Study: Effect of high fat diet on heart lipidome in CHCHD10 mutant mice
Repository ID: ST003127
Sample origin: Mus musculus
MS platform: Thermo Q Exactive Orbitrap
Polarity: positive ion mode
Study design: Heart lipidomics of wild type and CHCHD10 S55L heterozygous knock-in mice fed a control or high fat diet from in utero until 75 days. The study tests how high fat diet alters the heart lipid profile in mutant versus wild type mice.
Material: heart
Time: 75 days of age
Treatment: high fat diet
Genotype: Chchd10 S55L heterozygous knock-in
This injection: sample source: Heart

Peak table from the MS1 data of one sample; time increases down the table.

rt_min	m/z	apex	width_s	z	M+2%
23.04	475.429	1.1e6	6	-	-
23.04	367.336	9.6e5	6	-	-
23.04	858.696	8.1e5	11	-	-
23.04	407.367	6.1e5	9	-	-
23.06	599.553	4.1e6	8	1	-
23.06	575.409	3.6e6	7	1	-
23.06	833.584	3.1e6	9	1	-
23.06	507.347	3.0e6	9	1	-
23.06	631.471	2.7e6	8	-	-
23.06	685.519	2.6e6	8	1	-
23.06	1142.366	2.6e6	8	-	-
23.06	838.668	2.5e6	9	-	-
23.06	387.253	2.4e6	9	-	-
23.06	409.383	2.3e6	9	-	-
23.06	495.347	2.1e6	9	1	-
23.06	563.410	1.8e6	9	-	-
23.06	589.425	1.8e6	9	1	-
23.06	439.284	1.8e6	8	-	-
23.06	341.320	1.7e6	8	1	-
23.06	585.539	1.7e6	6	-	-
23.06	427.284	1.5e6	9	-	-
23.06	465.445	1.4e6	8	-	-
23.06	643.472	1.4e6	9	-	-
23.06	413.268	1.4e6	8	-	-
23.06	612.558	1.2e6	6	-	-
23.06	263.127	1.2e6	8	-	-
23.06	537.394	1.1e6	8	-	-
23.06	423.289	1.1e6	8	-	-
23.06	388.256	1.1e6	7	-	-
23.06	381.351	1.1e6	8	-	-
23.06	355.336	6.8e5	9	-	-
23.06	469.332	6.2e5	11	-	-
23.06	299.273	6.2e5	11	-	-
23.06	285.257	6.2e5	8	-	-
23.06	435.398	5.4e5	8	-	-
23.06	421.382	3.9e5	8	-	-
23.06	745.593	3.9e5	9	-	-
23.08	441.300	5.7e6	9	1	-
23.08	763.601	4.4e6	9	1	26
23.08	331.190	4.4e6	7	-	-
23.08	739.566	4.2e6	9	1	-
23.08	699.534	4.1e6	9	1	15
23.08	481.331	3.2e6	9	-	-
23.08	1143.367	3.1e6	8	1	70
23.08	545.509	3.0e6	8	1	-
23.08	327.304	2.9e6	8	1	-
23.08	617.455	2.3e6	9	1	-
23.08	823.658	2.2e6	7	1	-
23.08	521.362	2.1e6	8	-	-
23.08	549.393	2.0e6	9	-	-
23.08	796.570	1.9e6	8	-	-
23.08	550.397	1.4e6	6	-	-
23.08	259.242	1.3e6	8	-	-
23.08	564.413	1.2e6	8	-	-
23.08	866.706	1.2e6	11	-	-
23.08	586.542	1.1e6	8	-	-
23.08	381.242	9.8e5	7	-	-
23.08	543.492	6.2e5	8	-	-
23.08	345.206	6.1e5	7	-	-
23.08	359.221	5.7e5	7	-	-
23.08	251.127	3.2e5	9	-	-
23.08	265.143	3.0e5	12	-	-
23.10	373.237	3.8e6	9	1	-
23.10	319.190	1.9e6	8	-	-
23.10	395.367	1.6e6	9	1	-
23.10	728.569	1.2e6	9	-	-
23.10	865.707	1.2e6	11	-	-
23.10	531.492	1.1e6	5	-	-
23.10	313.289	1.1e6	6	-	-
23.10	725.549	9.8e5	8	-	-
23.10	271.242	8.7e5	7	-	-
23.10	619.470	5.7e5	6	-	-
23.10	353.320	5.2e5	9	-	-
23.10	382.355	4.7e5	5	-	-
23.10	355.226	3.6e5	9	-	-
23.12	888.765	2.9e6	13	1	-
23.12	950.733	1.4e6	7	-	-
23.12	532.411	1.3e6	36	-	-
23.12	611.555	1.2e6	7	-	-
23.12	678.676	9.9e5	11	-	-
23.12	632.475	9.2e5	9	-	-
23.12	597.539	7.5e5	11	-	-
23.12	670.635	6.9e5	11	-	-
23.12	339.304	5.6e5	8	-	-
23.12	369.352	5.6e5	13	-	-
23.12	537.385	4.4e5	8	-	-
23.14	862.748	3.8e6	13	1	-
23.14	637.612	1.5e6	8	-	-
23.14	619.601	1.4e6	7	1	-
23.14	593.587	1.3e6	8	1	-
23.14	914.780	1.2e6	25	1	-
23.14	611.597	1.1e6	8	-	-
23.16	1056.834	4.9e6	9	1	-
23.16	663.628	8.7e5	11	-	-
23.16	689.644	8.3e5	7	-	-
23.16	920.312	4.1e5	13	-	-
23.18	648.738	3.9e6	7	1	-
23.18	788.675	2.4e6	20	1	-
23.18	337.273	1.2e6	15	-	-
23.18	706.670	7.2e5	7	1	-
23.18	995.821	5.9e5	8	1	-
23.18	967.756	5.0e5	7	-	-
23.18	710.702	4.8e5	8	-	-
23.18	810.717	4.6e5	13	-	-
23.18	645.618	3.7e5	7	-	-
23.18	662.572	3.6e5	21	-	-
23.20	629.549	5.6e6	21	-	-
23.20	864.705	1.1e6	19	-	-
23.20	916.739	1.0e6	13	1	-
23.20	890.726	9.2e5	11	1	-
23.20	383.331	6.3e5	7	-	-
23.20	313.273	5.8e5	25	-	-
23.20	1018.821	5.3e5	6	-	-
23.20	651.535	4.2e5	23	-	-
23.20	671.635	3.8e5	7	-	-
23.20	650.522	3.7e5	7	-	-
23.20	550.628	3.5e5	26	-	-
23.20	835.486	3.5e5	14	-	-
23.20	847.292	3.5e5	12	-	-
23.20	1190.767	3.4e5	17	-	-
23.20	1068.349	3.4e5	17	-	-
23.20	833.472	3.1e5	15	-	-
23.20	561.525	2.8e5	8	-	-
23.22	679.602	5.4e5	5	-	-
23.22	776.676	4.9e5	14	1	-
23.22	614.572	4.8e5	19	1	-
23.22	772.274	3.1e5	29	-	-
23.22	664.631	3.0e5	18	-	-
23.22	941.799	3.0e5	17	-	-
23.24	942.753	2.9e6	11	1	-
23.24	842.710	2.6e6	11	1	-
23.24	992.770	2.0e6	8	1	-
23.24	724.717	1.1e6	12	1	-
23.24	680.691	7.4e5	10	1	-
23.24	1188.753	5.6e5	10	-	-
23.24	341.305	4.8e5	23	-	-
23.24	680.655	3.9e5	8	-	-
23.24	549.487	3.9e5	17	-	-
23.24	684.650	3.5e5	8	-	-
23.24	482.405	3.4e5	26	-	-
23.26	738.660	3.1e6	10	1	-
23.26	712.645	2.1e6	12	1	14
23.26	710.666	5.6e5	11	-	-
23.26	522.561	5.1e5	6	-	-
23.26	587.540	5.0e5	17	1	-
23.26	997.868	4.7e5	10	1	-
23.26	794.645	4.6e5	15	-	-
23.26	1023.884	4.6e5	7	1	-
23.26	956.803	4.2e5	10	1	-
23.26	802.691	3.8e5	14	-	-
23.26	398.436	3.7e5	6	-	-
23.26	612.557	3.4e5	18	-	-
23.26	995.330	3.3e5	14	-	-
23.26	754.728	3.1e5	8	-	-
23.26	698.255	3.0e5	24	1	-
23.26	339.345	2.9e5	18	-	-
23.26	624.507	2.8e5	15	-	-
23.28	838.748	1.9e6	11	1	16
23.28	982.820	6.9e5	12	1	-
23.28	607.565	4.6e5	15	-	-
23.28	940.795	4.0e5	15	-	-
23.28	948.967	3.3e5	10	-	-
23.28	846.291	3.0e5	17	-	-
23.28	610.184	2.8e5	13	-	-
23.30	631.563	6.4e5	29	1	-
23.30	642.603	4.1e5	21	-	-
23.30	676.999	4.0e5	35	-	-
23.30	680.480	3.4e5	25	1	-
23.30	878.724	3.4e5	8	-	-
23.32	864.764	3.5e6	11	1	-
23.32	1059.852	8.2e5	17	-	-
23.32	944.822	4.6e5	11	1	-
23.32	1070.850	4.3e5	11	1	-
23.32	921.829	2.8e5	11	-	-
23.32	854.743	2.7e5	7	-	-
23.34	837.521	4.4e6	7	1	13
23.34	916.795	3.5e6	10	1	-
23.34	1035.853	9.2e5	14	-	-
23.34	870.695	8.1e5	7	1	-
23.34	802.764	5.4e5	12	1	-
23.34	750.697	4.5e5	11	1	-
23.34	858.727	4.0e5	11	-	-
23.34	660.952	3.9e5	28	-	-
23.34	738.058	3.3e5	23	-	-
23.34	832.884	3.1e5	14	-	-
23.34	858.451	2.9e5	5	-	-
23.36	968.769	5.7e6	16	1	-
23.36	890.780	4.8e6	10	1	-
23.36	942.810	7.4e5	17	1	-
23.36	1189.010	7.2e5	13	1	-
23.36	632.528	5.5e5	30	-	-
23.36	828.780	4.6e5	11	-	-
23.36	551.503	4.1e5	27	1	-
23.36	661.951	4.1e5	22	-	-
23.36	768.743	3.2e5	7	1	-
23.38	810.600	5.8e6	5	1	-
23.38	840.707	2.5e6	11	1	-
23.38	760.585	2.3e6	5	1	18
23.38	787.666	2.2e6	5	-	-
23.38	856.724	1.9e6	13	-	-
23.38	792.554	1.8e6	5	1	-
23.38	758.569	1.6e6	16	1	-
23.38	752.676	1.5e6	13	1	-
23.38	744.554	1.5e6	5	1	25
23.38	724.681	1.2e6	8	1	14
23.38	835.603	1.1e6	5	-	-
23.38	836.614	1.1e6	5	1	-
23.38	784.584	1.1e6	15	1	-
23.38	726.660	1.0e6	13	1	-
23.38	769.557	1.0e6	7	1	-
23.38	902.816	1.0e6	7	-	-
23.38	874.786	9.3e5	12	1	-
23.38	876.800	9.1e5	5	-	-
23.38	900.802	8.3e5	11	1	-
23.38	638.572	8.2e5	20	1	-
23.38	794.566	7.6e5	5	-	-
23.38	734.569	7.1e5	6	-	-
23.38	759.637	7.1e5	5	-	-
23.38	806.569	6.7e5	8	1	-
23.38	848.768	6.5e5	18	-	-
23.38	782.571	6.0e5	25	1	-
23.38	776.558	5.9e5	5	1	-
23.38	748.527	5.5e5	6	-	-
23.38	838.632	5.1e5	8	-	-
23.38	1046.853	5.1e5	12	1	36
23.38	412.451	4.7e5	10	-	-
23.38	640.588	4.5e5	19	-	-
23.38	829.784	4.5e5	7	-	-
23.38	808.583	4.3e5	16	-	-
23.38	752.560	3.9e5	13	-	-
23.38	636.556	3.7e5	21	-	-
23.38	996.835	3.5e5	10	-	-
23.38	490.426	2.8e5	23	-	-
23.40	1084.867	1.2e6	12	1	36
23.40	698.665	7.9e5	8	1	-
23.40	738.731	5.5e5	11	1	-
23.40	1171.984	5.1e5	12	1	-
23.40	896.712	4.7e5	8	1	-
23.40	694.705	3.7e5	7	-	-
23.40	673.649	3.5e5	10	-	-
23.40	664.732	2.8e5	11	1	-
23.42	662.947	8.7e5	92	1	-
23.42	691.659	7.7e5	10	1	-
23.44	892.738	4.9e6	10	1	-
23.44	665.644	1.2e6	10	1	-
23.44	338.341	8.8e5	28	-	-
23.44	647.633	7.9e5	8	-	-
23.44	591.535	3.7e5	20	-	-
23.44	682.671	3.2e5	11	-	-
23.44	904.941	2.9e5	10	1	-
23.46	866.722	2.9e6	16	1	-
23.46	781.649	2.6e6	7	1	22
23.46	778.691	2.0e6	12	1	-
23.46	1022.852	7.6e5	11	1	-
23.46	872.742	5.4e5	12	-	-
23.46	621.618	4.8e5	7	-	-
23.46	1028.862	3.0e5	10	1	-
23.48	994.784	3.1e6	10	1	-
23.48	856.739	1.8e6	7	-	-
23.48	804.707	1.3e6	16	1	-
23.48	1020.799	7.7e5	13	1	-
23.48	1051.914	5.1e5	10	1	-
23.48	639.628	4.5e5	8	1	-
23.48	858.747	4.3e5	5	-	-
23.48	501.408	3.3e5	24	-	-
23.48	664.945	3.2e5	24	-	-
23.48	1014.847	2.9e5	7	-	-
23.50	869.742	5.0e6	24	-	-
23.50	830.723	1.8e6	10	1	-
23.50	1060.865	1.4e6	13	1	32
23.50	1025.898	5.9e5	8	1	-
23.50	1191.022	4.0e5	16	1	-
23.50	949.724	3.7e5	16	1	-
23.50	712.680	3.4e5	10	-	-
23.50	473.399	3.0e5	26	-	-
23.50	778.764	2.7e5	8	-	-
23.52	1010.850	3.2e6	13	1	21
23.52	1173.995	3.5e5	18	-	-
23.52	873.693	2.7e5	20	-	-
23.54	509.363	9.7e5	10	1	-
23.54	752.748	7.5e5	12	1	-
23.54	373.237	6.2e5	8	-	-
23.54	667.617	4.4e5	7	-	-
23.54	668.620	4.3e5	5	-	-
23.54	549.393	3.7e5	6	-	-
23.54	699.534	2.7e5	6	-	-
23.56	907.727	4.7e6	8	1	-
23.56	950.795	4.6e6	10	1	26
23.56	964.810	2.9e6	10	1	41
23.56	740.676	2.7e6	13	1	22
23.56	936.779	2.3e6	10	1	26
23.56	781.612	1.9e6	8	1	21
23.56	713.550	1.9e6	10	1	21
23.56	467.315	1.8e6	10	1	-
23.56	535.378	1.7e6	8	1	-
23.56	924.751	1.5e6	7	1	-
23.56	866.778	1.4e6	11	1	23
23.56	672.506	1.2e6	6	1	-
23.56	455.315	1.2e6	8	1	-
23.56	399.253	1.0e6	10	-	-
23.56	659.503	1.0e6	8	1	-
23.56	441.300	8.9e5	8	-	-
23.56	831.664	6.8e5	7	1	-
23.56	643.472	5.5e5	7	-	-
23.56	507.347	5.2e5	8	-	-
23.56	846.683	5.0e5	7	-	-
23.56	331.190	4.5e5	7	-	-
23.56	617.456	3.9e5	6	-	-
23.56	709.725	3.7e5	6	-	-
23.56	481.331	3.4e5	6	-	-
23.56	753.580	3.4e5	5	-	-
23.56	1018.795	2.8e5	6	-	-
23.58	885.672	6.0e6	8	1	17
23.58	892.795	3.6e6	10	1	16
23.58	1036.865	2.1e6	12	1	-
23.58	603.440	1.8e6	8	1	9
23.58	671.503	1.7e6	10	-	-
23.58	909.745	1.7e6	7	1	-
23.58	645.487	1.5e6	10	1	-
23.58	577.425	1.1e6	10	1	-
23.58	901.647	1.1e6	10	1	36
23.58	739.566	1.1e6	8	1	-
23.58	523.378	1.0e6	8	1	-
23.58	591.441	9.4e5	10	1	-
23.58	984.835	8.2e5	11	1	-
23.58	876.801	8.0e5	19	1	-
23.58	767.597	5.6e5	7	-	-
23.58	395.367	5.4e5	11	-	-
23.58	845.678	5.1e5	6	-	-
23.58	932.769	4.7e5	10	1	-
23.58	708.721	4.7e5	8	-	-
23.58	906.753	4.6e5	18	-	-
23.58	563.409	4.2e5	5	-	-
23.58	631.471	4.1e5	6	-	-
23.58	495.346	3.6e5	7	-	-
23.58	968.820	3.6e5	14	-	-
23.58	545.508	3.5e5	6	-	-
23.58	751.561	3.4e5	12	-	-
23.58	685.518	3.3e5	6	-	-
23.60	996.799	4.3e6	13	1	-
23.60	918.810	3.1e6	10	1	-
23.60	605.546	1.7e6	36	1	-
23.60	944.824	1.1e6	10	1	50
23.60	727.566	7.4e5	7	1	-
23.60	807.627	6.6e5	6	-	-
23.60	575.409	4.7e5	10	1	-
23.62	830.794	1.3e6	7	1	-
23.62	902.815	8.5e5	18	-	-
23.62	823.678	8.1e5	12	1	-
23.62	856.812	5.0e5	8	1	-
23.62	850.784	5.0e5	24	-	-
23.62	797.663	4.2e5	6	-	-
23.64	865.553	2.5e6	7	1	-
23.64	550.592	1.6e6	7	1	-
23.64	849.693	1.3e6	12	1	-
23.64	804.779	9.1e5	10	1	-
23.64	929.834	7.6e5	10	1	-
23.64	915.820	5.8e5	10	-	-
23.64	824.768	3.5e5	11	1	-
23.64	438.379	3.5e5	11	-	-
23.66	754.691	2.9e6	13	-	-
23.66	875.709	2.0e6	14	1	24
23.66	917.699	1.9e6	10	1	-
23.66	1022.812	8.4e5	11	1	-
23.66	897.864	7.2e5	7	-	-
23.66	1034.849	5.8e5	8	1	-
23.66	1066.828	4.8e5	10	-	-
23.66	975.738	3.8e5	12	-	-
23.66	516.513	3.2e5	7	-	-
23.68	980.863	3.4e6	10	1	-
23.68	966.848	2.4e6	13	-	-
23.68	938.817	2.1e6	10	-	-
23.68	952.836	1.1e6	8	1	-
23.68	897.680	7.6e5	7	-	-
23.68	573.487	4.5e5	8	-	-
23.68	726.696	3.7e5	7	-	-
23.68	861.769	3.7e5	18	-	-
23.68	766.765	3.3e5	6	-	-
23.70	879.743	8.6e5	11	-	-
23.70	409.382	7.0e5	13	-	-
23.70	1049.832	3.1e5	8	-	-
23.70	853.727	2.9e5	10	-	-
23.70	1048.830	2.8e5	12	-	-
23.72	951.740	1.7e6	11	1	-
23.72	1004.864	1.4e6	11	1	-
23.72	755.695	1.4e6	17	1	-
23.72	1030.879	7.0e5	12	-	-
23.72	941.699	6.9e5	10	1	-
23.72	891.684	5.9e5	11	-	-
23.72	967.715	5.5e5	10	1	-
23.72	956.853	4.4e5	8	-	-
23.72	899.708	3.8e5	24	-	-
23.74	925.725	2.4e6	10	1	-
23.74	1173.801	1.1e6	8	1	44
23.74	1016.862	7.6e5	13	1	-
23.74	926.813	7.6e5	8	-	-
23.74	1031.882	7.5e5	8	-	-
23.74	988.832	5.9e5	10	1	-
23.74	698.255	3.0e5	10	-	-
23.74	1056.894	2.7e5	8	-	-
